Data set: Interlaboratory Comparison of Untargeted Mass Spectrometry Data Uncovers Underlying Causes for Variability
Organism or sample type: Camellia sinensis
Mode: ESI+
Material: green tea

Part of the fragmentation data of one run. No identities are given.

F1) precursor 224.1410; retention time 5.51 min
Low abundance [<8%] at m/z 79.055, 97.969, 58.065, 101.118, 142.975, 207.033.
Less abundant [8-33%] at m/z 93.070, 121.064, 143.117, 83.086, 166.060.
Abundant [>33%] at m/z 165.055, 100.113, 101.951.

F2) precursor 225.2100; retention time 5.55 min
Low abundance [<8%] at m/z 101.115, 101.951, 121.066, 93.071, 61.040, 144.121.
Less abundant [8-33%] at m/z 143.118, 83.086, 165.056.
Abundant [>33%] at m/z 100.113.

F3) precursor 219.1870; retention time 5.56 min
Less abundant [8-33%] at m/z 119.049, 163.039, 118.921, 135.046, 178.133, 143.076, 120.051, 179.131, 143.069, 175.144, 92.052.
Abundant [>33%] at m/z 136.932, 203.144, 178.121.

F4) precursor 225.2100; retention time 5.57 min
Low abundance [<8%] at m/z 101.116, 166.062, 61.040, 122.069, 79.054, 144.123, 142.976.
Less abundant [8-33%] at m/z 143.119, 101.950, 121.066, 93.070, 83.087.
Abundant [>33%] at m/z 100.113, 165.055.

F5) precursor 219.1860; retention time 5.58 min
Less abundant [8-33%] at m/z 91.058, 118.921, 92.046, 163.072, 154.942, 135.047, 179.124, 177.135, 143.069.
Abundant [>33%] at m/z 136.933, 178.123, 203.142, 119.050, 163.040.

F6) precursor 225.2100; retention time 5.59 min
Low abundance [<8%] at m/z 142.979, 119.050, 101.115, 122.068, 94.072.
Less abundant [8-33%] at m/z 143.119, 93.070, 121.065, 166.058, 83.086, 79.051.
Abundant [>33%] at m/z 165.055, 100.112, 101.951.

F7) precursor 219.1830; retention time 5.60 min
Less abundant [8-33%] at m/z 142.067, 92.049, 91.052, 128.064, 181.072, 163.077, 204.145, 135.046, 207.032.
Abundant [>33%] at m/z 136.933, 163.041, 178.124, 119.050, 203.144.

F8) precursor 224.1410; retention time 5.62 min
Low abundance [<8%] at m/z 79.054, 119.050, 142.979, 138.971, 58.066, 137.965, 94.074.
Less abundant [8-33%] at m/z 100.113, 101.950, 121.065, 93.071, 166.060, 143.118.
Abundant [>33%] at m/z 165.056.

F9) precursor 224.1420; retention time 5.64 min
Low abundance [<8%] at m/z 79.054, 142.976, 143.118, 83.085, 60.080, 122.071, 99.969, 119.049.
Less abundant [8-33%] at m/z 121.065, 100.113, 101.951, 166.059.
Abundant [>33%] at m/z 165.055, 93.070.

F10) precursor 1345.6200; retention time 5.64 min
Low abundance [<8%] at m/z 1292.595.
Less abundant [8-33%] at m/z 653.363, 626.173, 626.146, 745.417, 191.181, 1300.568, 743.559, 1001.396, 705.413, 1230.589.
Abundant [>33%] at m/z 625.162, 743.416, 744.412.

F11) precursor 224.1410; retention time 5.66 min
Low abundance [<8%] at m/z 143.120, 142.978, 141.934, 58.065, 91.056, 137.964, 138.976.
Less abundant [8-33%] at m/z 93.071, 121.066, 101.951, 100.113, 166.059, 79.055.
Abundant [>33%] at m/z 165.055.

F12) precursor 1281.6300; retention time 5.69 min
Less abundant [8-33%] at m/z 477.340, 305.079, 1187.481, 343.062, 877.952, 777.405, 627.159, 681.437, 1185.294, 265.084, 626.186.
Abundant [>33%] at m/z 625.157, 679.408, 626.152.

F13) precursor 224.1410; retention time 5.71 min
Low abundance [<8%] at m/z 119.050, 143.118, 91.052, 83.086, 97.969, 99.969, 138.970.
Less abundant [8-33%] at m/z 93.071, 101.950, 121.067, 166.058, 100.112, 79.056.
Abundant [>33%] at m/z 165.056.

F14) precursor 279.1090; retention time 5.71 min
Less abundant [8-33%] at m/z 195.932, 110.101, 179.913, 149.023, 262.132, 109.101, 158.886, 197.919, 202.050, 69.072.
Abundant [>33%] at m/z 119.051, 201.046, 156.889, 126.976.

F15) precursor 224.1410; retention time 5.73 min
Low abundance [<8%] at m/z 138.971, 79.055, 143.117, 119.051, 60.082, 142.980, 58.066, 94.074.
Less abundant [8-33%] at m/z 101.951, 93.070, 121.066, 100.113, 166.058.
Abundant [>33%] at m/z 165.055.

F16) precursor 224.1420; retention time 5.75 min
Low abundance [<8%] at m/z 166.060, 60.082, 143.118, 138.973, 182.962, 122.066, 119.054, 142.978.
Less abundant [8-33%] at m/z 121.065, 101.950, 100.113, 79.055.
Abundant [>33%] at m/z 165.056, 93.070.

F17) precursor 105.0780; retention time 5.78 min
Low abundance [<8%] at m/z 95.051, 93.045.
Less abundant [8-33%] at m/z 78.041.
Abundant [>33%] at m/z 79.054, 77.039, 103.054.

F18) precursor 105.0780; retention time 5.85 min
Abundant [>33%] at m/z 66.038, 103.057, 65.028, 70.066, 79.054, 51.006, 66.032, 72.082.

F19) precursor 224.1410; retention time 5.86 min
Low abundance [<8%] at m/z 79.055, 60.081, 137.965, 143.118, 142.979, 91.055, 107.093, 94.075.
Less abundant [8-33%] at m/z 101.951, 93.070, 121.065, 100.112, 166.057.
Abundant [>33%] at m/z 165.056.

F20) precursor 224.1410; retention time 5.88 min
Low abundance [<8%] at m/z 79.054, 142.978, 99.969, 94.072, 58.065, 119.049, 91.054, 182.962.
Less abundant [8-33%] at m/z 121.066, 101.951, 93.070, 166.058, 100.113.
Abundant [>33%] at m/z 165.055.

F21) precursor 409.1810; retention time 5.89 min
Less abundant [8-33%] at m/z 204.143, 269.188.
Abundant [>33%] at m/z 337.259, 289.104, 403.061, 301.978, 303.266, 242.120, 395.194, 303.121, 165.052, 356.034, 159.011, 170.998.

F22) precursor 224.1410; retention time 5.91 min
Low abundance [<8%] at m/z 94.073, 79.056, 166.058, 100.112, 142.978, 119.051, 91.057, 97.970, 122.069, 60.081.
Less abundant [8-33%] at m/z 93.070, 121.065, 101.951.
Abundant [>33%] at m/z 165.055.

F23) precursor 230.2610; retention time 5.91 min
Less abundant [8-33%] at m/z 97.063, 174.128, 165.087, 212.237, 145.015, 140.081, 205.941, 207.931, 187.931, 193.926, 215.104.
Abundant [>33%] at m/z 58.065, 151.031, 189.931.

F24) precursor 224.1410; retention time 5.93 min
Low abundance [<8%] at m/z 100.111, 142.976, 91.053, 137.966, 143.117, 119.049, 97.969, 182.959.
Less abundant [8-33%] at m/z 101.951, 166.058, 79.055.
Abundant [>33%] at m/z 165.055, 93.070, 121.066.

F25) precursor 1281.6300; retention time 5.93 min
Less abundant [8-33%] at m/z 1104.250, 528.232, 449.385, 473.349, 619.396, 420.343, 649.775, 898.885, 419.324, 521.363.
Abundant [>33%] at m/z 625.153, 679.413, 680.426, 626.168.

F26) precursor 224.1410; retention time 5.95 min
Low abundance [<8%] at m/z 79.055, 58.065, 60.082, 141.932, 143.118, 119.049, 142.976, 91.054.
Less abundant [8-33%] at m/z 101.951, 100.112, 166.056.
Abundant [>33%] at m/z 165.055, 93.070, 121.066.

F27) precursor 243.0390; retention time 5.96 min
Less abundant [8-33%] at m/z 195.057, 154.988, 133.052, 124.090, 181.059, 197.968, 136.020, 73.047, 195.071.
Abundant [>33%] at m/z 72.045, 179.063, 153.979, 164.042, 162.079.

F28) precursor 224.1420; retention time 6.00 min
Low abundance [<8%] at m/z 58.066, 100.112, 122.069, 60.081, 119.049, 94.074, 182.963, 141.933.
Less abundant [8-33%] at m/z 93.070, 101.950, 79.056, 166.059.
Abundant [>33%] at m/z 165.055, 121.065.

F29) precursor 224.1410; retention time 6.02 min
Low abundance [<8%] at m/z 142.978, 119.051, 91.054, 141.934, 165.979, 60.081, 138.973.
Less abundant [8-33%] at m/z 101.949, 79.054, 166.058, 100.113.
Abundant [>33%] at m/z 165.055, 93.070, 121.066.

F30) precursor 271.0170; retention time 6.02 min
Low abundance [<8%] at m/z 227.944, 73.048, 137.125, 213.979, 240.227.
Less abundant [8-33%] at m/z 225.946, 165.976.
Abundant [>33%] at m/z 72.044.

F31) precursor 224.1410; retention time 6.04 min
Low abundance [<8%] at m/z 100.112, 79.054, 60.082, 142.976, 137.965, 119.048, 94.073, 141.935, 143.141.
Less abundant [8-33%] at m/z 121.066, 93.070, 101.950, 166.059.
Abundant [>33%] at m/z 165.055.

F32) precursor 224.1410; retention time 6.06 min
Low abundance [<8%] at m/z 60.081, 91.056, 119.048, 91.048, 97.948, 167.052, 122.065.
Less abundant [8-33%] at m/z 93.069, 101.951, 79.054, 166.057, 100.112.
Abundant [>33%] at m/z 165.055, 121.065.

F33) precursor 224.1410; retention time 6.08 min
Low abundance [<8%] at m/z 166.056, 94.073, 122.068, 182.964, 142.977, 137.960, 119.046, 83.087.
Less abundant [8-33%] at m/z 121.065, 101.950, 100.113, 79.054.
Abundant [>33%] at m/z 165.055, 93.071.

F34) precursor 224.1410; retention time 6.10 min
Low abundance [<8%] at m/z 79.055, 100.113, 58.065, 119.049, 137.965, 60.079, 91.054, 80.055, 103.058.
Less abundant [8-33%] at m/z 93.071, 101.951, 166.058.
Abundant [>33%] at m/z 165.055, 121.065.

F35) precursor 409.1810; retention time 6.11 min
Less abundant [8-33%] at m/z 352.343, 312.140, 325.086, 111.050, 233.054, 88.075, 369.168, 153.017, 233.085, 250.150.
Abundant [>33%] at m/z 288.034, 310.269, 278.142, 142.946.

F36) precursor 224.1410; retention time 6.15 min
Low abundance [<8%] at m/z 79.054, 119.049, 141.936, 132.984, 58.065, 137.964, 182.965, 91.056.
Less abundant [8-33%] at m/z 121.065, 166.059, 100.113.
Abundant [>33%] at m/z 165.055, 93.071, 101.950.

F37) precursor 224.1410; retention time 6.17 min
Low abundance [<8%] at m/z 100.111, 166.058, 122.069, 182.965, 91.057, 58.065, 99.969, 119.050, 94.073.
Less abundant [8-33%] at m/z 101.950, 79.055.
Abundant [>33%] at m/z 165.055, 93.071, 121.065.

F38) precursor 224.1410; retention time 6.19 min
Low abundance [<8%] at m/z 100.112, 182.963, 60.080, 91.054, 58.065, 94.076, 119.049, 142.976, 143.959.
Less abundant [8-33%] at m/z 93.071, 101.950, 79.055.
Abundant [>33%] at m/z 165.056, 121.065.

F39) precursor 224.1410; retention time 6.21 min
Low abundance [<8%] at m/z 79.055, 60.081, 91.055, 100.113, 137.964, 94.074, 119.051, 167.060, 145.025.
Less abundant [8-33%] at m/z 121.066, 101.950, 166.059.
Abundant [>33%] at m/z 165.055, 93.070.

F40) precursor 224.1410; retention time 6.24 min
Low abundance [<8%] at m/z 79.055, 100.114, 58.066, 60.082, 138.973, 119.050, 122.070, 142.978, 91.055.
Less abundant [8-33%] at m/z 121.065, 93.071, 101.951, 166.061.
Abundant [>33%] at m/z 165.055.

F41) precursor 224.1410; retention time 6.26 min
Low abundance [<8%] at m/z 60.080, 100.111, 119.048, 137.969, 58.065, 77.037, 142.977, 94.073.
Less abundant [8-33%] at m/z 101.950, 166.057, 79.054.
Abundant [>33%] at m/z 165.055, 93.071, 121.065.

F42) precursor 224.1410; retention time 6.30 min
Low abundance [<8%] at m/z 79.054, 100.112, 99.970, 58.064, 119.053, 94.073, 142.981, 137.967, 138.972.
Less abundant [8-33%] at m/z 93.070, 121.065, 101.951, 166.059.
Abundant [>33%] at m/z 165.055.

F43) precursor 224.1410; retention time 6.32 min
Low abundance [<8%] at m/z 100.112, 58.065, 119.048, 142.977, 137.962, 94.074, 99.971, 91.057.
Less abundant [8-33%] at m/z 121.066, 101.951, 166.058, 79.054.
Abundant [>33%] at m/z 165.054, 93.071.

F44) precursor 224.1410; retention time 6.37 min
Low abundance [<8%] at m/z 100.114, 79.054, 122.069, 142.977, 119.049, 182.959, 137.964, 99.968, 94.074.
Less abundant [8-33%] at m/z 121.065, 93.070, 101.951, 166.059.
Abundant [>33%] at m/z 165.055.

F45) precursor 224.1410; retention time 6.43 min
Low abundance [<8%] at m/z 94.076, 142.976, 99.969, 100.112, 58.066, 137.966, 119.047, 141.946.
Less abundant [8-33%] at m/z 93.070, 121.065, 101.951, 79.056, 166.059.
Abundant [>33%] at m/z 165.055.

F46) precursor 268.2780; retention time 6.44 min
Abundant [>33%] at m/z 119.049, 251.208, 211.200, 228.233, 240.215, 67.051, 155.036, 212.205, 119.086, 170.042, 85.103, 255.233, 143.118, 81.991.

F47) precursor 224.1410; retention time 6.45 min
Low abundance [<8%] at m/z 142.975, 119.051, 137.966, 100.112, 99.970, 91.053, 60.079, 94.076.
Less abundant [8-33%] at m/z 121.066, 101.951, 79.055, 166.060.
Abundant [>33%] at m/z 165.056, 93.070.

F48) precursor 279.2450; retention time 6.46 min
Less abundant [8-33%] at m/z 113.097, 198.925, 81.069, 133.102, 137.132, 127.078, 261.222.
Abundant [>33%] at m/z 156.891, 201.048, 239.159, 197.924, 179.913, 109.102, 95.086.

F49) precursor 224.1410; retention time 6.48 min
Low abundance [<8%] at m/z 166.061, 119.051, 100.112, 91.056, 122.070, 137.966, 60.082, 94.072, 138.972.
Less abundant [8-33%] at m/z 121.065, 101.950, 79.056.
Abundant [>33%] at m/z 165.056, 93.070.

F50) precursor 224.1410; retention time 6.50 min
Low abundance [<8%] at m/z 100.112, 79.054, 182.964, 142.976, 99.971, 58.065, 138.974, 97.967, 137.966.
Less abundant [8-33%] at m/z 121.065, 101.950, 93.070, 166.060.
Abundant [>33%] at m/z 165.055.

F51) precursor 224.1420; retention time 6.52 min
Low abundance [<8%] at m/z 100.113, 119.051, 91.054, 79.054, 58.065, 182.964, 99.973, 122.068, 138.975.
Less abundant [8-33%] at m/z 101.950, 121.065, 166.058.
Abundant [>33%] at m/z 165.055, 93.070.

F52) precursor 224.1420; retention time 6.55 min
Low abundance [<8%] at m/z 100.113, 119.050, 141.938, 58.065, 142.977, 137.967, 138.968, 99.968.
Less abundant [8-33%] at m/z 93.071, 121.065, 101.950, 166.059, 79.054.
Abundant [>33%] at m/z 165.055.

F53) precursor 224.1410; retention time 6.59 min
Low abundance [<8%] at m/z 100.112, 60.079, 119.049, 182.965, 142.976, 58.067, 94.075, 91.055.
Less abundant [8-33%] at m/z 101.950, 79.054, 166.057.
Abundant [>33%] at m/z 165.056, 93.071, 121.066.

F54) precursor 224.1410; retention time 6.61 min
Low abundance [<8%] at m/z 166.059, 142.976, 100.113, 137.964, 122.069, 94.075, 99.970, 83.085, 119.050.
Less abundant [8-33%] at m/z 101.950, 121.064, 93.070, 79.054.
Abundant [>33%] at m/z 165.055.

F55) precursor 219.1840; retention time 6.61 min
Low abundance [<8%] at m/z 113.099, 178.134, 91.056, 141.078, 79.055, 92.045.
Less abundant [8-33%] at m/z 203.144, 119.053, 178.122, 163.039, 118.920, 135.045, 163.076.
Abundant [>33%] at m/z 136.931.

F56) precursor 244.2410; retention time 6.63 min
Low abundance [<8%] at m/z 123.121, 124.086, 83.088.
Less abundant [8-33%] at m/z 226.214, 183.177, 228.205, 85.101, 95.086, 109.101, 71.086, 57.070, 81.069.
Abundant [>33%] at m/z 227.201, 62.060.

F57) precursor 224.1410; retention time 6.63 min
Low abundance [<8%] at m/z 166.060, 119.050, 79.053, 100.111, 99.967, 142.978, 81.071, 141.936, 99.975, 122.069.
Less abundant [8-33%] at m/z 121.065, 101.951.
Abundant [>33%] at m/z 165.055, 93.070.

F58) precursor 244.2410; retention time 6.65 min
Low abundance [<8%] at m/z 206.186, 125.091, 85.103.
Less abundant [8-33%] at m/z 226.218, 183.173, 95.086, 83.086, 228.207, 71.087, 109.100, 67.053.
Abundant [>33%] at m/z 227.201, 62.060, 124.087.

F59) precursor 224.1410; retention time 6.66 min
Low abundance [<8%] at m/z 122.073, 99.970, 100.111, 119.051, 103.051, 142.977, 94.074, 137.967.
Less abundant [8-33%] at m/z 93.070, 101.950, 166.058, 79.054.
Abundant [>33%] at m/z 165.055, 121.065.

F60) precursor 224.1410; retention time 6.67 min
Low abundance [<8%] at m/z 100.113, 119.050, 99.970, 142.978, 138.974, 182.963, 94.074.
Less abundant [8-33%] at m/z 121.065, 93.071, 101.951, 79.054, 166.058.
Abundant [>33%] at m/z 165.055.

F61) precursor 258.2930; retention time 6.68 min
Low abundance [<8%] at m/z 177.961, 118.920, 240.271, 220.115, 136.909, 58.067, 97.101, 136.957, 150.034, 137.108, 241.099, 242.278.
Abundant [>33%] at m/z 136.931.

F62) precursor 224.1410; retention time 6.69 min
Low abundance [<8%] at m/z 100.112, 137.962, 119.048, 58.063, 60.082, 99.970, 143.118, 91.053.
Less abundant [8-33%] at m/z 101.950, 166.057, 79.054.
Abundant [>33%] at m/z 165.056, 121.065, 93.071.

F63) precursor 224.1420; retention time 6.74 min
Low abundance [<8%] at m/z 79.054, 60.080, 100.114, 99.969, 119.049, 182.963, 58.067, 91.056, 137.970.
Less abundant [8-33%] at m/z 121.065, 93.070, 101.951, 166.058.
Abundant [>33%] at m/z 165.056.

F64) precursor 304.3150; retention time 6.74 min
Low abundance [<8%] at m/z 139.041, 265.180.
Less abundant [8-33%] at m/z 213.243.
Abundant [>33%] at m/z 212.238, 91.054.

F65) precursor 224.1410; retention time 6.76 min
Low abundance [<8%] at m/z 79.055, 119.050, 142.974, 58.066, 122.068, 94.073, 100.112, 137.963, 99.970.
Less abundant [8-33%] at m/z 101.950, 166.058.
Abundant [>33%] at m/z 165.056, 121.065, 93.070.

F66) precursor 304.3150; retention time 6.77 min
Low abundance [<8%] at m/z 274.164, 92.057, 231.192.
Less abundant [8-33%] at m/z 139.040, 213.243, 184.890.
Abundant [>33%] at m/z 212.238, 91.055.

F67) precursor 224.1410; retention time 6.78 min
Low abundance [<8%] at m/z 79.054, 100.113, 99.968, 119.047, 142.976, 58.064, 60.080, 93.080, 91.054.
Less abundant [8-33%] at m/z 93.070, 121.066, 101.951, 166.060.
Abundant [>33%] at m/z 165.055.

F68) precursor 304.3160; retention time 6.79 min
Low abundance [<8%] at m/z 203.106, 139.045, 92.060, 192.139, 279.157, 182.060, 151.033.
Less abundant [8-33%] at m/z 181.059, 213.242, 225.082, 243.106, 139.034.
Abundant [>33%] at m/z 212.238, 91.055.

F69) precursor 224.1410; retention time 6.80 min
Low abundance [<8%] at m/z 100.113, 91.055, 99.968, 119.051, 142.978, 58.065, 122.073, 94.073.
Less abundant [8-33%] at m/z 101.950, 121.064, 166.059, 79.055.
Abundant [>33%] at m/z 165.055, 93.071.

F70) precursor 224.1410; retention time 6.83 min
Low abundance [<8%] at m/z 100.111, 166.058, 99.970, 119.049, 137.964, 142.978, 60.082, 138.967, 58.065.
Less abundant [8-33%] at m/z 121.065, 101.951, 79.053.
Abundant [>33%] at m/z 165.055, 93.070.

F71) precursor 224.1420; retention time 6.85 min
Low abundance [<8%] at m/z 79.055, 94.076, 60.083, 91.052, 142.975, 119.049, 137.964, 58.066, 122.068.
Less abundant [8-33%] at m/z 93.071, 121.065, 101.952, 166.059.
Abundant [>33%] at m/z 165.055.

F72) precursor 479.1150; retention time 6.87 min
Less abundant [8-33%] at m/z 337.801, 149.132.
Abundant [>33%] at m/z 337.274, 402.045, 396.125, 162.132, 338.277, 441.301, 396.110, 398.111, 402.066, 340.282, 371.076, 357.084.

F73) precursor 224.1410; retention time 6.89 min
Low abundance [<8%] at m/z 166.059, 100.115, 58.063, 141.933, 119.054, 143.133, 142.979, 137.966.
Less abundant [8-33%] at m/z 121.065, 93.071, 101.950, 79.055.
Abundant [>33%] at m/z 165.055.

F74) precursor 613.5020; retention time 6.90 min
Less abundant [8-33%] at m/z 596.479, 259.204, 333.245, 470.155, 543.411, 597.475, 503.426, 295.222, 109.102.
Abundant [>33%] at m/z 595.472, 335.259, 261.225, 337.268, 335.238.

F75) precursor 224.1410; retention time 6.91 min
Low abundance [<8%] at m/z 119.048, 91.054, 141.936, 58.067, 122.069, 60.080, 100.112, 99.967.
Less abundant [8-33%] at m/z 93.071, 101.949, 79.055, 166.060.
Abundant [>33%] at m/z 165.055, 121.065.

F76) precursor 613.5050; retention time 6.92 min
Less abundant [8-33%] at m/z 259.204, 109.103, 337.270, 333.249, 336.264, 596.469, 521.430, 308.133, 69.073, 161.135, 564.216.
Abundant [>33%] at m/z 335.257, 595.472, 261.219.

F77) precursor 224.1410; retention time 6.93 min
Low abundance [<8%] at m/z 79.055, 166.058, 207.031, 91.053, 119.051, 142.976, 182.963, 143.117, 137.963, 60.081.
Less abundant [8-33%] at m/z 101.950, 121.065.
Abundant [>33%] at m/z 165.055, 93.070.

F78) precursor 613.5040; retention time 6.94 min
Less abundant [8-33%] at m/z 336.265, 241.174, 489.369, 261.222, 539.429, 259.216, 191.179, 309.241.
Abundant [>33%] at m/z 595.473, 335.251, 335.263, 337.270, 521.435, 596.482.

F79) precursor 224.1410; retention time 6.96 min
Low abundance [<8%] at m/z 119.050, 122.068, 94.073, 138.975, 137.965, 209.031, 208.030.
Less abundant [8-33%] at m/z 121.065, 101.950, 166.058, 79.053, 207.034.
Abundant [>33%] at m/z 165.055, 93.071.

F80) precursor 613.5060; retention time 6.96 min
Less abundant [8-33%] at m/z 596.495, 596.466, 521.434, 123.116, 490.355, 539.442, 557.449, 234.169.
Abundant [>33%] at m/z 335.262, 337.275, 595.466, 336.257, 261.215, 259.207.

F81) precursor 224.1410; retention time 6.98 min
Low abundance [<8%] at m/z 182.962, 58.065, 100.112, 119.050, 207.032, 91.055, 99.969, 137.965.
Less abundant [8-33%] at m/z 101.950, 79.054, 166.059.
Abundant [>33%] at m/z 165.055, 93.070, 121.064.

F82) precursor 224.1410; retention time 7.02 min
Low abundance [<8%] at m/z 166.059, 119.050, 91.054, 171.058, 94.075, 60.081, 100.110, 58.067, 207.028.
Less abundant [8-33%] at m/z 93.070, 121.065, 101.951, 79.055.
Abundant [>33%] at m/z 165.055.

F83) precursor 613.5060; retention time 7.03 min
Less abundant [8-33%] at m/z 333.240, 259.206, 521.430, 109.101, 124.124, 503.376, 522.428, 241.199, 597.464.
Abundant [>33%] at m/z 335.261, 595.474, 596.465, 261.219, 337.272.

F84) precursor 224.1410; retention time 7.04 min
Low abundance [<8%] at m/z 79.054, 94.072, 142.976, 99.970, 60.081, 119.048, 91.054, 122.072, 182.963.
Less abundant [8-33%] at m/z 121.065, 101.949, 93.070, 166.059.
Abundant [>33%] at m/z 165.055.

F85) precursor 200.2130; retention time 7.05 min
Less abundant [8-33%] at m/z 158.973, 57.068, 76.937, 184.032, 140.085, 160.102.
Abundant [>33%] at m/z 117.960, 100.943, 96.966, 122.050, 102.092, 80.944, 117.935, 137.966.

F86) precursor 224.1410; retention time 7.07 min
Low abundance [<8%] at m/z 100.114, 144.137, 142.976, 119.051, 99.971, 122.068, 182.962, 91.056.
Less abundant [8-33%] at m/z 101.950, 166.060, 79.054.
Abundant [>33%] at m/z 165.055, 93.070, 121.065.

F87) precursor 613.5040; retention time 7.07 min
Less abundant [8-33%] at m/z 336.259, 109.099, 543.396, 260.207, 539.445, 149.137, 503.369, 597.479.
Abundant [>33%] at m/z 595.468, 335.257, 596.468, 333.239, 337.271, 261.218.

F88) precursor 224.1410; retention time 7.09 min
Low abundance [<8%] at m/z 79.056, 100.113, 99.970, 119.052, 137.960, 94.072, 142.976, 122.067, 60.081.
Less abundant [8-33%] at m/z 93.070, 101.951, 166.059.
Abundant [>33%] at m/z 165.055, 121.065.

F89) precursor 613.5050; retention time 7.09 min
Less abundant [8-33%] at m/z 333.241, 261.220, 521.438, 123.118, 337.281, 337.265, 539.452, 596.466, 522.434, 326.034, 529.393, 187.146.
Abundant [>33%] at m/z 595.476, 335.257.

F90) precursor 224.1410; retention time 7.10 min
Low abundance [<8%] at m/z 119.049, 58.065, 100.112, 99.972, 60.080, 122.069, 141.936.
Less abundant [8-33%] at m/z 121.066, 101.951, 166.057, 79.055.
Abundant [>33%] at m/z 165.055, 93.071.

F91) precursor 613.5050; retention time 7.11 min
Less abundant [8-33%] at m/z 187.147, 529.390, 338.280, 259.200, 521.435, 336.263, 135.110, 380.093, 241.184.
Abundant [>33%] at m/z 335.257, 595.469, 337.272, 333.238, 596.469.
